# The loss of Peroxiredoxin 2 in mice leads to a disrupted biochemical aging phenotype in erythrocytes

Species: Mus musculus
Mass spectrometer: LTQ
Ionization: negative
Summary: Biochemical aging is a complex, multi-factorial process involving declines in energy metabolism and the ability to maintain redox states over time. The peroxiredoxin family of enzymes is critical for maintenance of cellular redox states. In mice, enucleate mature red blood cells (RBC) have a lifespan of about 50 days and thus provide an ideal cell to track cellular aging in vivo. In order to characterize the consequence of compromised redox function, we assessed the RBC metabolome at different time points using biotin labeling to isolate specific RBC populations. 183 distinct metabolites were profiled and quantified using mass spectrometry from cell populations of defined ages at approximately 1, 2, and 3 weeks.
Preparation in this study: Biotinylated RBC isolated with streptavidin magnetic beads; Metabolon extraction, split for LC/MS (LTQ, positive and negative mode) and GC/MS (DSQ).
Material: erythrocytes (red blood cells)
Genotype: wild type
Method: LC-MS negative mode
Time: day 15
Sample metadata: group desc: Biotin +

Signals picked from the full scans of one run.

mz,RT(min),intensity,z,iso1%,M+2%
495.3,5.35,4.9e3,-,-,-
872.1,5.35,3.3e3,-,-,-
328.7,5.35,1.4e4,-,-,-
479.9,5.35,1.3e4,-,-,-
451.3,5.35,1.2e4,-,-,-
630.9,5.35,1.1e4,-,-,-
518.2,5.35,1.1e4,-,-,-
498.7,5.35,1.0e4,-,-,-
846.1,5.35,9.0e3,-,-,-
862.2,5.35,8.8e3,-,-,-
884.1,5.35,7.9e3,-,-,-
633.7,5.35,6.7e3,-,-,-
499.5,5.35,6.7e3,-,-,-
350.2,5.35,4.9e3,-,-,-
643.9,5.35,4.7e3,1,59,-
614.4,5.35,4.6e3,-,-,-
741.8,5.35,4.3e3,-,-,-
490.9,5.36,5.6e3,-,-,-
504.6,5.36,5.4e3,-,-,-
686.9,5.36,3.6e3,-,-,-
437.4,5.37,1.4e4,-,-,-
217.2,5.37,1.2e4,-,-,-
286.6,5.37,6.1e3,-,-,-
610.4,5.37,4.0e3,-,-,-
655.4,5.37,3.6e3,-,-,-
692.4,5.37,3.0e3,-,-,-
477.4,5.37,1.1e4,-,-,-
419.2,5.37,7.4e3,-,-,-
411.5,5.37,6.9e3,-,-,-
496.3,5.37,6.8e3,-,-,-
869.6,5.37,5.7e3,-,-,-
408.7,5.37,5.7e3,-,-,-
390.0,5.37,5.0e3,-,-,-
853.5,5.37,3.9e3,-,-,-
474.7,5.38,1.3e4,-,-,-
335.4,5.38,1.1e4,-,-,-
416.3,5.38,9.1e3,-,-,-
266.5,5.38,8.4e3,-,-,-
280.2,5.38,7.8e3,-,-,-
619.6,5.38,6.5e3,-,-,-
310.5,5.38,6.3e3,-,-,-
495.9,5.38,5.5e3,-,-,-
838.6,5.38,4.1e3,-,-,-
579.0,5.38,2.6e3,-,-,-
356.9,5.39,1.2e4,-,-,-
527.4,5.39,7.3e3,-,-,-
656.4,5.39,6.5e3,-,-,-
639.1,5.39,6.5e3,-,-,-
162.2,5.39,1.3e4,-,-,-
619.4,5.39,1.1e4,-,-,-
287.2,5.39,1.1e4,-,-,-
487.3,5.39,9.9e3,-,-,-
459.5,5.39,9.7e3,-,-,-
670.5,5.39,8.7e3,-,-,-
595.4,5.39,5.9e3,-,-,-
810.4,5.39,5.4e3,-,-,-
660.4,5.39,5.2e3,-,-,-
262.3,5.39,5.1e3,-,-,-
624.5,5.39,3.5e3,-,-,-
520.2,5.40,1.3e4,1,53,-
197.2,5.40,9.2e3,-,-,-
471.3,5.40,9.1e3,-,-,-
566.4,5.40,6.6e3,-,-,-
479.5,5.40,6.3e3,-,-,-
434.6,5.40,5.7e3,-,-,-
669.5,5.40,5.2e3,-,-,-
530.4,5.40,4.7e3,-,-,-
908.8,5.40,4.1e3,-,-,-
131.2,5.40,1.3e4,-,-,-
506.3,5.40,9.4e3,-,-,-
245.2,5.40,8.7e3,-,-,-
426.3,5.40,8.1e3,-,-,-
420.4,5.40,7.9e3,-,-,-
590.8,5.40,7.2e3,-,-,-
635.7,5.40,6.8e3,-,-,-
258.5,5.40,6.8e3,-,-,-
226.2,5.40,6.3e3,-,-,-
246.2,5.40,5.4e3,-,-,-
528.6,5.40,5.4e3,-,-,-
691.5,5.40,5.3e3,-,-,-
720.4,5.40,3.6e3,-,-,-
653.3,5.41,1.2e4,-,-,-
363.8,5.41,1.0e4,-,-,-
415.5,5.41,8.2e3,-,-,-
508.9,5.41,5.0e3,-,-,-
632.6,5.42,1.4e4,-,-,-
513.4,5.42,1.3e4,-,-,-
499.0,5.42,1.1e4,-,-,-
526.8,5.42,9.6e3,-,-,-
503.3,5.42,8.1e3,-,-,-
661.5,5.42,4.6e3,-,-,-
395.3,5.42,1.5e4,-,-,-
393.2,5.42,1.3e4,-,-,-
374.4,5.42,9.7e3,-,-,-
622.6,5.42,9.3e3,-,-,-
363.1,5.42,9.2e3,-,-,-
546.3,5.42,8.3e3,-,-,-
366.2,5.42,7.9e3,-,-,-
499.9,5.42,7.3e3,-,-,-
235.2,5.42,7.3e3,-,-,-
